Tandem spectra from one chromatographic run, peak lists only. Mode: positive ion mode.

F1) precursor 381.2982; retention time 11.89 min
mz=380.265; i=1
mz=380.351; i=100
mz=380.388; i=2
mz=380.421; i=2
mz=380.442; i=1
mz=381.299; i=40
mz=381.349; i=25
mz=381.391; i=1

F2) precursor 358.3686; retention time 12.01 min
mz=88.106; i=100
mz=106.065; i=68
mz=115.009; i=16
mz=145.083; i=78
mz=255.259; i=16
mz=297.279; i=26
mz=324.343; i=30

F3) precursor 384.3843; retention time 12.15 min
mz=88.073; i=47
mz=131.020; i=22
mz=227.181; i=100
mz=241.221; i=26
mz=245.156; i=22
mz=278.167; i=19
mz=298.760; i=23
mz=302.213; i=16
mz=303.025; i=81
mz=317.047; i=37
mz=322.282; i=40
mz=324.346; i=72
mz=326.179; i=24
mz=352.902; i=16
mz=355.423; i=25
mz=357.348; i=16
mz=365.832; i=60
mz=367.371; i=62

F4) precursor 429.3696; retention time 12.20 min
mz=100.995; i=6
mz=130.070; i=6
mz=172.882; i=18
mz=174.182; i=6
mz=251.748; i=6
mz=258.205; i=9
mz=296.350; i=5
mz=297.302; i=5
mz=335.902; i=9
mz=340.989; i=100
mz=342.083; i=29
mz=356.379; i=15
mz=369.133; i=7
mz=371.200; i=39
mz=372.164; i=12
mz=382.376; i=10
mz=411.490; i=41
mz=412.428; i=7

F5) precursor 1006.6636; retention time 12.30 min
mz=599.331; i=29
mz=653.379; i=13
mz=675.428; i=6
mz=708.427; i=14
mz=709.315; i=75
mz=731.617; i=10
mz=747.302; i=17
mz=762.519; i=5
mz=763.634; i=16
mz=765.166; i=100
mz=803.553; i=21
mz=819.031; i=6
mz=820.081; i=18
mz=820.900; i=48
mz=821.582; i=43
mz=843.757; i=8
mz=859.485; i=7
mz=924.640; i=10

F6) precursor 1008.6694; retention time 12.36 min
mz=653.446; i=20
mz=654.381; i=27
mz=655.333; i=18
mz=709.566; i=50
mz=710.534; i=48
mz=711.252; i=72
mz=712.377; i=16
mz=733.554; i=24
mz=748.689; i=33
mz=765.107; i=17
mz=766.319; i=84
mz=767.254; i=100
mz=805.528; i=28
mz=821.696; i=24
mz=822.468; i=88
mz=823.388; i=59
mz=897.666; i=25
mz=919.659; i=14

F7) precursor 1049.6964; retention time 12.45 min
mz=663.672; i=32
mz=669.384; i=26
mz=692.351; i=33
mz=708.829; i=34
mz=757.691; i=30
mz=789.565; i=31
mz=793.432; i=62
mz=820.090; i=35
mz=885.348; i=26
mz=905.142; i=43
mz=964.580; i=27
mz=967.540; i=53
mz=991.386; i=100
mz=1003.877; i=33
mz=1007.130; i=18
mz=1022.030; i=17
mz=1031.633; i=34
mz=1032.801; i=16

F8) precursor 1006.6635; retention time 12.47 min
mz=599.239; i=24
mz=653.336; i=16
mz=675.350; i=9
mz=691.356; i=14
mz=707.659; i=5
mz=709.236; i=54
mz=731.516; i=15
mz=747.394; i=17
mz=763.866; i=18
mz=764.700; i=30
mz=765.314; i=100
mz=765.930; i=5
mz=803.457; i=21
mz=819.582; i=8
mz=820.326; i=10
mz=821.202; i=81
mz=821.973; i=5
mz=948.312; i=7

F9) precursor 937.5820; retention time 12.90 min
mz=259.118; i=5
mz=629.438; i=13
mz=637.452; i=57
mz=659.428; i=100
mz=660.236; i=3
mz=661.478; i=14

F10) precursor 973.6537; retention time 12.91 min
mz=235.198; i=4
mz=463.400; i=41
mz=527.339; i=3
mz=555.385; i=100
mz=597.338; i=7
mz=617.297; i=89
mz=635.295; i=10
mz=645.246; i=5
mz=667.269; i=4
mz=804.306; i=3
mz=837.539; i=3
mz=853.202; i=3
mz=856.632; i=5
mz=857.584; i=5
mz=891.611; i=15
mz=916.700; i=3
mz=917.684; i=8
mz=955.832; i=29

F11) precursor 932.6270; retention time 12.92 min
mz=265.940; i=22
mz=491.263; i=33
mz=512.428; i=25
mz=573.168; i=19
mz=577.264; i=32
mz=596.264; i=18
mz=603.020; i=23
mz=655.098; i=26
mz=672.876; i=53
mz=674.678; i=32
mz=699.435; i=16
mz=709.248; i=21
mz=847.456; i=100
mz=849.017; i=22
mz=850.147; i=16
mz=850.771; i=37
mz=887.808; i=17
mz=914.590; i=45

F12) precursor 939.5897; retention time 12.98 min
mz=630.371; i=6
mz=631.579; i=12
mz=637.719; i=12
mz=638.440; i=16
mz=639.446; i=26
mz=659.521; i=18
mz=660.454; i=42
mz=661.490; i=100
mz=662.604; i=6
mz=663.557; i=5

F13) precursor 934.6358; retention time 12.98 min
mz=615.169; i=21
mz=644.575; i=11
mz=648.320; i=16
mz=659.579; i=28
mz=674.574; i=16
mz=693.318; i=46
mz=702.718; i=26
mz=731.522; i=54
mz=747.965; i=18
mz=749.387; i=100
mz=787.656; i=31
mz=852.407; i=33
mz=861.207; i=12
mz=861.837; i=24
mz=862.852; i=23
mz=876.748; i=15
mz=892.388; i=10
mz=899.674; i=22

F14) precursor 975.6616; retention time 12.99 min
mz=283.270; i=42
mz=286.925; i=100
mz=437.261; i=18
mz=557.370; i=25
mz=647.548; i=38
mz=669.371; i=62
mz=711.845; i=69
mz=747.916; i=31
mz=849.639; i=23
mz=866.498; i=82
mz=890.025; i=38
mz=890.626; i=50
mz=913.811; i=33
mz=915.823; i=55
mz=917.740; i=66
mz=936.845; i=33
mz=937.631; i=30
mz=957.654; i=94

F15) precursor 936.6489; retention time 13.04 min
mz=636.866; i=7
mz=637.565; i=23
mz=638.582; i=7
mz=657.420; i=7
mz=659.477; i=32
mz=660.424; i=7
mz=694.561; i=8
mz=695.511; i=8
mz=732.439; i=12
mz=733.350; i=11
mz=749.828; i=17
mz=750.559; i=16
mz=751.313; i=26
mz=806.678; i=7
mz=845.648; i=10
mz=851.616; i=10
mz=901.826; i=10
mz=936.657; i=100

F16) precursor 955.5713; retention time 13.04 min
mz=561.290; i=8
mz=647.631; i=12
mz=653.625; i=12
mz=657.528; i=21
mz=663.702; i=23
mz=677.470; i=100
mz=695.571; i=42
mz=737.649; i=19
mz=815.557; i=13
mz=839.585; i=15
mz=872.165; i=17
mz=884.262; i=13
mz=895.244; i=21
mz=899.764; i=19
mz=909.803; i=16
mz=913.709; i=13
mz=925.689; i=29
mz=937.801; i=61

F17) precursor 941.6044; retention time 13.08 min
mz=631.587; i=5
mz=632.564; i=10
mz=640.599; i=4
mz=661.596; i=42
mz=662.580; i=100
mz=663.575; i=36

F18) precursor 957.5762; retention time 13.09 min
mz=278.013; i=29
mz=283.206; i=57
mz=379.455; i=24
mz=466.742; i=23
mz=664.364; i=47
mz=677.841; i=54
mz=678.571; i=42
mz=679.380; i=70
mz=696.347; i=43
mz=697.319; i=38
mz=717.605; i=52
mz=839.390; i=39
mz=843.602; i=50
mz=897.330; i=100
mz=899.934; i=23
mz=910.933; i=91
mz=939.117; i=68
mz=940.233; i=64

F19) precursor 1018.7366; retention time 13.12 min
mz=506.197; i=8
mz=507.512; i=7
mz=519.376; i=15
mz=527.299; i=9
mz=626.768; i=7
mz=639.476; i=8
mz=663.617; i=6
mz=740.566; i=8
mz=804.615; i=10
mz=902.809; i=7
mz=933.909; i=7
mz=937.205; i=22
mz=945.713; i=10
mz=955.644; i=100
mz=957.986; i=36
mz=958.812; i=27
mz=983.708; i=6
mz=998.696; i=9

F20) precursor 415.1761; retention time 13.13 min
mz=107.004; i=68
mz=119.037; i=6
mz=149.036; i=13
mz=159.039; i=59
mz=161.073; i=8
mz=171.013; i=10
mz=173.096; i=6
mz=185.103; i=6
mz=189.012; i=11
mz=201.065; i=30
mz=213.039; i=13
mz=219.062; i=48
mz=231.078; i=39
mz=249.061; i=68
mz=267.182; i=9
mz=309.136; i=100
mz=396.305; i=6
mz=397.288; i=8

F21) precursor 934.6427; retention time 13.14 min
mz=471.551; i=3
mz=527.416; i=15
mz=581.415; i=3
mz=637.356; i=17
mz=639.500; i=8
mz=675.536; i=9
mz=691.734; i=8
mz=693.309; i=70
mz=731.544; i=44
mz=747.504; i=14
mz=748.867; i=87
mz=749.497; i=100
mz=787.581; i=20
mz=804.711; i=5
mz=805.321; i=8
mz=843.617; i=21
mz=861.580; i=11
mz=899.780; i=64

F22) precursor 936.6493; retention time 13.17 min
mz=584.782; i=7
mz=637.548; i=8
mz=659.424; i=9
mz=693.554; i=9
mz=694.345; i=17
mz=695.404; i=38
mz=732.657; i=31
mz=733.629; i=57
mz=748.540; i=12
mz=749.573; i=24
mz=750.622; i=100
mz=751.537; i=49
mz=789.683; i=17
mz=806.176; i=8
mz=807.409; i=13
mz=845.786; i=8
mz=862.771; i=12
mz=901.806; i=35

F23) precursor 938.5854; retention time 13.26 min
mz=259.115; i=5
mz=629.508; i=9
mz=630.646; i=6
mz=632.548; i=10
mz=637.442; i=16
mz=638.397; i=22
mz=659.443; i=82
mz=660.458; i=100
mz=661.528; i=48
mz=662.463; i=57
mz=896.640; i=10

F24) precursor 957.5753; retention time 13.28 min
mz=399.394; i=25
mz=635.503; i=10
mz=664.236; i=8
mz=678.531; i=11
mz=833.368; i=10
mz=840.322; i=9
mz=844.453; i=16
mz=845.484; i=27
mz=854.823; i=21
mz=875.256; i=12
mz=889.149; i=12
mz=897.645; i=16
mz=899.448; i=42
mz=900.751; i=28
mz=901.574; i=100
mz=927.549; i=8
mz=939.668; i=19
mz=940.448; i=10

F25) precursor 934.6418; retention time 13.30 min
mz=527.246; i=44
mz=637.014; i=25
mz=675.264; i=29
mz=692.306; i=48
mz=693.294; i=40
mz=731.514; i=67
mz=747.750; i=69
mz=748.909; i=61
mz=749.529; i=100
mz=785.918; i=20
mz=787.436; i=41
mz=804.453; i=24
mz=805.427; i=29
mz=818.549; i=27
mz=852.721; i=22
mz=874.364; i=41
mz=899.635; i=75
mz=902.233; i=29

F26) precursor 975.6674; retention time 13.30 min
mz=227.258; i=14
mz=255.049; i=14
mz=326.265; i=13
mz=370.929; i=13
mz=526.970; i=10
mz=689.628; i=19
mz=739.142; i=10
mz=815.846; i=15
mz=843.531; i=33
mz=857.129; i=20
mz=872.438; i=25
mz=885.343; i=14
mz=893.248; i=100
mz=905.392; i=18
mz=915.311; i=36
mz=917.829; i=11
mz=936.577; i=10
mz=957.692; i=29

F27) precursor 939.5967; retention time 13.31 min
mz=572.463; i=3
mz=631.352; i=6
mz=632.534; i=2
mz=640.556; i=4
mz=661.446; i=48
mz=662.443; i=100
mz=663.313; i=5
mz=664.482; i=5
mz=855.546; i=3
mz=858.511; i=4
mz=922.651; i=3

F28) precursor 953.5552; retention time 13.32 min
mz=214.171; i=9
mz=287.069; i=17
mz=637.747; i=13
mz=639.575; i=12
mz=659.554; i=11
mz=661.572; i=10
mz=676.843; i=15
mz=677.673; i=34
mz=689.872; i=14
mz=798.756; i=10
mz=835.846; i=11
mz=837.396; i=10
mz=869.527; i=17
mz=895.792; i=24
mz=897.571; i=100
mz=917.895; i=11
mz=925.802; i=32
mz=935.521; i=10

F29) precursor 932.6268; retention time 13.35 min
mz=613.720; i=12
mz=619.752; i=12
mz=634.255; i=16
mz=672.765; i=14
mz=676.183; i=34
mz=677.286; i=17
mz=691.489; i=34
mz=787.590; i=28
mz=788.994; i=24
mz=798.811; i=12
mz=847.316; i=23
mz=849.399; i=12
mz=850.614; i=43
mz=872.812; i=12
mz=879.605; i=14
mz=886.355; i=15
mz=895.436; i=40
mz=900.667; i=100

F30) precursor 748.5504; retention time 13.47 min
mz=184.030; i=99
mz=410.368; i=2
mz=476.381; i=31
mz=478.217; i=2
mz=494.312; i=65
mz=495.002; i=2
mz=496.396; i=2
mz=504.398; i=60
mz=522.411; i=100
mz=523.292; i=3
mz=585.258; i=2
mz=607.551; i=4
mz=666.399; i=3
mz=667.152; i=2
mz=689.349; i=3
mz=730.099; i=8
mz=730.767; i=27
mz=731.705; i=7

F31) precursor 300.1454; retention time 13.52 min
mz=128.983; i=4
mz=130.135; i=6
mz=157.167; i=2
mz=222.273; i=4
mz=225.981; i=2
mz=254.952; i=4
mz=272.322; i=4
mz=282.257; i=100
mz=283.292; i=77
mz=284.197; i=3

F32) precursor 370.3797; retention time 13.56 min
mz=114.039; i=71
mz=132.926; i=74
mz=132.935; i=88
mz=141.945; i=81
mz=183.814; i=85
mz=285.169; i=100
mz=318.333; i=90

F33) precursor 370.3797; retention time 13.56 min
mz=111.070; i=3
mz=128.052; i=2
mz=177.179; i=2
mz=181.085; i=3
mz=214.222; i=6
mz=223.229; i=6
mz=227.128; i=100
mz=229.125; i=3
mz=281.270; i=5
mz=284.344; i=7
mz=285.981; i=3
mz=296.292; i=5
mz=309.135; i=12
mz=311.321; i=10
mz=317.343; i=2
mz=328.279; i=9
mz=352.433; i=56
mz=353.241; i=69

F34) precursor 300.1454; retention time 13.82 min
mz=226.240; i=12
mz=236.094; i=5
mz=241.885; i=4
mz=256.281; i=12
mz=268.282; i=82
mz=281.175; i=9
mz=283.252; i=100

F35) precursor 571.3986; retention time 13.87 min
mz=295.692; i=30
mz=377.812; i=26
mz=404.888; i=24
mz=428.292; i=30
mz=437.032; i=66
mz=471.417; i=36
mz=503.114; i=24
mz=508.921; i=22
mz=513.393; i=23
mz=518.885; i=37
mz=528.043; i=29
mz=535.465; i=26
mz=541.262; i=45
mz=552.546; i=58
mz=553.524; i=21
mz=554.309; i=100
mz=556.714; i=46
mz=563.105; i=65

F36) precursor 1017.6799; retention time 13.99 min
mz=639.152; i=19
mz=667.318; i=29
mz=702.492; i=17
mz=706.877; i=19
mz=735.231; i=38
mz=765.547; i=18
mz=766.902; i=22
mz=791.682; i=30
mz=845.756; i=17
mz=859.495; i=24
mz=875.132; i=36
mz=898.411; i=22
mz=932.617; i=29
mz=935.384; i=27
mz=943.438; i=17
mz=949.602; i=42
mz=957.489; i=100
mz=959.378; i=20

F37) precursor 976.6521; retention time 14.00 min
mz=457.170; i=35
mz=513.253; i=15
mz=563.340; i=7
mz=569.343; i=17
mz=619.315; i=6
mz=621.313; i=10
mz=622.406; i=32
mz=623.189; i=100
mz=625.492; i=4
mz=677.307; i=7
mz=678.530; i=27
mz=679.279; i=48
mz=681.602; i=6
mz=731.344; i=6
mz=733.913; i=6
mz=734.816; i=7
mz=735.503; i=17
mz=790.872; i=5

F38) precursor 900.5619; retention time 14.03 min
mz=353.251; i=5
mz=610.530; i=7
mz=614.329; i=6
mz=618.261; i=4
mz=619.478; i=5
mz=635.602; i=9
mz=714.824; i=9
mz=811.659; i=6
mz=815.422; i=10
mz=818.647; i=9
mz=840.668; i=100
mz=841.475; i=7
mz=842.710; i=12
mz=856.184; i=6
mz=864.420; i=5
mz=869.810; i=9
mz=882.961; i=12
mz=883.788; i=9

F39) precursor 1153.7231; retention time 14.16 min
mz=432.865; i=13
mz=493.426; i=18
mz=785.537; i=14
mz=792.626; i=17
mz=797.367; i=43
mz=837.353; i=16
mz=846.624; i=30
mz=861.484; i=32
mz=927.866; i=14
mz=1068.118; i=61
mz=1068.878; i=18
mz=1071.760; i=100
mz=1080.116; i=25
mz=1093.619; i=19
mz=1094.619; i=44
mz=1098.469; i=25
mz=1108.884; i=18
mz=1135.631; i=12

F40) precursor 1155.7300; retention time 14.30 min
mz=394.153; i=47
mz=533.362; i=57
mz=563.411; i=64
mz=690.461; i=52
mz=717.501; i=63
mz=842.674; i=68
mz=878.383; i=55
mz=899.071; i=59
mz=950.929; i=57
mz=952.939; i=53
mz=985.533; i=48
mz=1072.527; i=58
mz=1074.185; i=53
mz=1094.808; i=49
mz=1095.654; i=67
mz=1111.874; i=100
mz=1126.771; i=51
mz=1137.444; i=86

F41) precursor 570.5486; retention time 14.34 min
mz=121.007; i=6
mz=123.115; i=3
mz=125.137; i=4
mz=135.042; i=7
mz=137.169; i=4
mz=153.091; i=3
mz=158.188; i=4
mz=165.140; i=3
mz=172.217; i=4
mz=225.189; i=43
mz=254.315; i=14
mz=271.288; i=3
mz=272.300; i=100
mz=328.383; i=12
mz=371.216; i=5
mz=496.582; i=18
mz=552.316; i=3
mz=553.566; i=14

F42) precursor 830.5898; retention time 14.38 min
mz=531.344; i=14
mz=570.820; i=34
mz=623.498; i=15
mz=627.941; i=15
mz=645.652; i=54
mz=675.872; i=14
mz=680.086; i=23
mz=728.286; i=27
mz=740.990; i=21
mz=745.170; i=19
mz=748.750; i=26
mz=770.482; i=14
mz=771.517; i=31
mz=772.625; i=100
mz=780.756; i=15
mz=786.871; i=16
mz=798.707; i=16
mz=813.078; i=38

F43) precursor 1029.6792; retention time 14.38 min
mz=455.141; i=21
mz=661.290; i=23
mz=674.286; i=22
mz=751.467; i=44
mz=767.486; i=24
mz=786.316; i=21
mz=863.371; i=23
mz=865.613; i=100
mz=889.414; i=23
mz=906.550; i=22
mz=944.709; i=27
mz=946.916; i=26
mz=947.716; i=44
mz=961.381; i=50
mz=969.739; i=97
mz=991.134; i=44
mz=991.816; i=52
mz=993.668; i=72

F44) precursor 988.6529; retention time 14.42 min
mz=469.204; i=29
mz=525.331; i=21
mz=563.172; i=9
mz=581.329; i=21
mz=619.439; i=3
mz=633.597; i=15
mz=634.572; i=31
mz=635.251; i=100
mz=636.089; i=3
mz=637.448; i=5
mz=690.011; i=15
mz=691.141; i=59
mz=692.170; i=5
mz=693.519; i=9
mz=731.379; i=5
mz=746.564; i=8
mz=747.246; i=24
mz=803.468; i=5

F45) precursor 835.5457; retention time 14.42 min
mz=95.086; i=2
mz=109.102; i=2
mz=120.966; i=9
mz=168.027; i=26
mz=225.222; i=2
mz=266.004; i=100
mz=272.297; i=2
mz=570.549; i=31
mz=592.532; i=4

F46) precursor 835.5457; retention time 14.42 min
mz=265.922; i=100
mz=266.943; i=2
mz=569.611; i=3
mz=570.529; i=51
mz=592.620; i=6
mz=690.429; i=22
mz=737.538; i=15
mz=738.481; i=2
mz=835.544; i=2

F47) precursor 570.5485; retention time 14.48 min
mz=121.113; i=8
mz=123.093; i=5
mz=135.048; i=11
mz=137.074; i=5
mz=149.097; i=6
mz=151.112; i=7
mz=163.150; i=4
mz=177.098; i=3
mz=207.177; i=9
mz=214.236; i=2
mz=225.187; i=43
mz=254.235; i=18
mz=272.294; i=100
mz=328.302; i=20
mz=371.309; i=7
mz=496.592; i=12
mz=552.600; i=4
mz=553.498; i=13

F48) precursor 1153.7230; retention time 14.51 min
mz=401.304; i=16
mz=615.522; i=15
mz=683.214; i=14
mz=793.438; i=17
mz=817.776; i=30
mz=818.694; i=34
mz=900.567; i=55
mz=912.342; i=24
mz=1005.746; i=22
mz=1061.590; i=18
mz=1068.318; i=53
mz=1093.606; i=39
mz=1095.243; i=28
mz=1107.416; i=19
mz=1110.171; i=26
mz=1131.539; i=39
mz=1135.821; i=56
mz=1153.717; i=100

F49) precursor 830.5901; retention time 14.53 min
mz=266.032; i=29
mz=283.051; i=31
mz=441.221; i=30
mz=538.596; i=32
mz=549.511; i=49
mz=565.527; i=33
mz=570.584; i=33
mz=571.668; i=53
mz=631.390; i=52
mz=645.551; i=100
mz=651.567; i=27
mz=743.565; i=66
mz=745.635; i=35
mz=748.661; i=57
mz=772.584; i=29
mz=812.563; i=54
mz=813.566; i=48
mz=821.345; i=26

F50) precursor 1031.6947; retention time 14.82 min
mz=276.787; i=29
mz=549.555; i=38
mz=672.853; i=31
mz=704.545; i=23
mz=723.422; i=30
mz=745.514; i=24
mz=748.962; i=32
mz=793.364; i=49
mz=853.587; i=67
mz=891.600; i=29
mz=897.632; i=82
mz=915.597; i=100
mz=946.367; i=72
mz=949.302; i=75
mz=970.080; i=66
mz=971.521; i=69
mz=988.914; i=29
mz=1013.199; i=34

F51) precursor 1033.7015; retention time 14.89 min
mz=467.041; i=33
mz=473.360; i=18
mz=677.353; i=48
mz=699.789; i=13
mz=773.686; i=13
mz=792.565; i=18
mz=828.655; i=29
mz=913.576; i=29
mz=919.778; i=30
mz=932.703; i=14
mz=948.505; i=100
mz=951.813; i=40
mz=970.556; i=38
mz=972.852; i=13
mz=973.643; i=62
mz=976.316; i=14
mz=995.459; i=13
mz=1016.847; i=13

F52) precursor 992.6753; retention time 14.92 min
mz=471.189; i=22
mz=472.193; i=27
mz=473.168; i=15
mz=528.232; i=15
mz=529.233; i=12
mz=583.340; i=11
mz=584.328; i=21
mz=585.305; i=15
mz=635.919; i=8
mz=637.021; i=45
mz=638.158; i=100
mz=639.169; i=67
mz=693.113; i=22
mz=694.187; i=56
mz=695.185; i=43
mz=749.704; i=21
mz=750.440; i=18
mz=751.180; i=37

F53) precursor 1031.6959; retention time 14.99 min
mz=219.100; i=49
mz=415.022; i=58
mz=421.876; i=46
mz=431.196; i=35
mz=451.298; i=38
mz=545.425; i=41
mz=773.598; i=39
mz=867.356; i=42
mz=915.593; i=71
mz=930.500; i=54
mz=947.537; i=90
mz=963.302; i=52
mz=971.537; i=92
mz=973.458; i=56
mz=985.476; i=42
mz=988.400; i=73
mz=996.522; i=34
mz=1013.126; i=100

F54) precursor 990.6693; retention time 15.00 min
mz=471.244; i=43
mz=527.296; i=28
mz=563.368; i=11
mz=583.400; i=40
mz=634.723; i=8
mz=635.720; i=15
mz=636.715; i=62
mz=637.329; i=100
mz=639.501; i=8
mz=675.481; i=6
mz=691.302; i=9
mz=692.557; i=45
mz=693.390; i=55
mz=695.616; i=9
mz=731.542; i=8
mz=747.612; i=7
mz=748.568; i=18
mz=749.415; i=24

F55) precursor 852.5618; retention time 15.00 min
mz=106.037; i=2
mz=133.936; i=2
mz=184.074; i=83
mz=286.991; i=100
mz=305.002; i=6
mz=312.793; i=3
mz=323.976; i=3
mz=376.166; i=3
mz=435.191; i=5
mz=437.209; i=4
mz=459.515; i=3
mz=605.681; i=2
mz=625.443; i=2
mz=730.829; i=3
mz=765.444; i=18

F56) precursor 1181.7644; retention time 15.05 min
mz=502.848; i=29
mz=589.002; i=32
mz=765.077; i=37
mz=787.296; i=45
mz=796.639; i=30
mz=875.705; i=31
mz=880.559; i=43
mz=889.844; i=34
mz=897.359; i=33
mz=899.755; i=69
mz=1069.606; i=48
mz=1094.856; i=43
mz=1096.437; i=100
mz=1099.225; i=28
mz=1121.420; i=28
mz=1123.171; i=80
mz=1138.112; i=78
mz=1163.905; i=44

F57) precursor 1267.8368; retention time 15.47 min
mz=624.889; i=21
mz=649.264; i=21
mz=681.364; i=16
mz=888.447; i=30
mz=899.768; i=99
mz=921.676; i=69
mz=941.182; i=43
mz=983.237; i=26
mz=1004.262; i=12
mz=1185.456; i=38
mz=1208.119; i=5
mz=1209.636; i=43
mz=1229.720; i=29
mz=1235.599; i=40
mz=1249.535; i=100

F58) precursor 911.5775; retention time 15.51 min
mz=282.974; i=11
mz=295.217; i=12
mz=339.210; i=18
mz=369.281; i=15
mz=447.422; i=10
mz=647.458; i=15
mz=648.532; i=23
mz=649.565; i=38
mz=650.644; i=15
mz=651.677; i=100
mz=749.601; i=20
mz=782.802; i=12
mz=791.573; i=10
mz=826.545; i=99
mz=853.653; i=14
mz=875.401; i=13
mz=882.562; i=12
mz=894.614; i=17

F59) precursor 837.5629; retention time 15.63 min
mz=524.309; i=2
mz=650.531; i=2
mz=651.509; i=17
mz=652.511; i=100
mz=750.744; i=2
mz=755.326; i=4
mz=777.518; i=3
mz=801.453; i=2
mz=819.578; i=3

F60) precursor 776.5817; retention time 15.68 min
mz=184.010; i=36
mz=504.374; i=39
mz=522.377; i=100
mz=717.374; i=7
mz=758.611; i=6

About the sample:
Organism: Homo sapiens
Instrument: LTQ Orbitrap Velos
Study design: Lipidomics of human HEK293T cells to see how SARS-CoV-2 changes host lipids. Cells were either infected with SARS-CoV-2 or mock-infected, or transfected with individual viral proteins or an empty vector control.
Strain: HEK293T
Treatment: viral protein E plasmid
Material: cells
Time: 48 h
Dataset: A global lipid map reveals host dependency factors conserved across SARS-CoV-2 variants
